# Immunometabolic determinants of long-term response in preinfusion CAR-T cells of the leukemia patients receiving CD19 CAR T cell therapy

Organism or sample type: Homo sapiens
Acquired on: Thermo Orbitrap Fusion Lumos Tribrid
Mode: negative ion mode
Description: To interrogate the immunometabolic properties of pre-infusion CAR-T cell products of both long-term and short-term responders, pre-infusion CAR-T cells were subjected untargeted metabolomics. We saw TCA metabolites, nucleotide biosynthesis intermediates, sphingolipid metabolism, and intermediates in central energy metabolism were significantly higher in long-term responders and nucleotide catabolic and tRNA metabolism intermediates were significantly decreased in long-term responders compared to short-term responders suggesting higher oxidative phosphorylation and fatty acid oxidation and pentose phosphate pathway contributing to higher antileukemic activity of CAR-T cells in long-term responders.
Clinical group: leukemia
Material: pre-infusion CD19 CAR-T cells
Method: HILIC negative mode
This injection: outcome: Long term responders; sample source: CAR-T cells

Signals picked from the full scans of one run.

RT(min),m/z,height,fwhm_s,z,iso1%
0.95,213.0147,8.3e4,6,-,-
0.95,430.1969,5.4e4,5,-,-
0.95,182.0092,5.0e4,6,-,-
0.95,71.9985,4.0e4,20,-,-
0.95,74.0247,2.8e4,4,-,-
0.96,202.1025,2.6e5,5,-,-
0.96,385.0461,2.5e5,4,-,-
0.96,165.0193,2.1e5,46,-,-
0.96,367.3581,2.1e5,4,1,25
0.96,289.0870,1.7e5,4,-,-
0.96,295.2642,1.6e5,4,-,-
0.96,178.2934,1.5e5,2,-,-
0.96,183.0120,1.5e5,4,-,-
0.96,386.0498,1.3e5,3,-,-
0.96,323.1684,1.3e5,2,-,-
0.96,146.9084,1.1e5,22,-,-
0.96,388.0205,9.9e4,3,-,-
0.96,361.2594,9.2e4,4,-,-
0.96,199.0081,9.0e4,8,-,-
0.96,265.6363,7.7e4,4,-,-
0.96,103.9568,6.9e4,12,-,-
0.96,295.0849,4.3e4,5,-,-
0.96,142.0509,4.1e4,37,-,-
0.96,162.0421,3.9e4,5,-,-
0.96,110.9759,3.5e4,3,-,-
0.97,301.2174,3.1e5,3,-,-
0.97,246.1127,2.0e5,5,-,-
0.97,152.0355,1.2e5,4,-,-
0.97,269.2484,1.2e5,3,-,-
0.97,667.5343,1.2e5,4,-,-
0.97,277.2173,1.1e5,2,-,-
0.97,184.9382,1.1e5,6,-,-
0.97,239.1292,9.9e4,8,-,-
0.97,267.2327,9.5e4,3,-,-
0.97,321.1741,7.2e4,2,-,-
0.97,613.5420,7.1e4,2,-,-
0.97,361.0017,6.4e4,3,-,-
0.97,407.2569,6.2e4,3,-,-
0.97,88.9880,5.7e4,5,-,-
0.97,135.9710,5.6e4,5,-,-
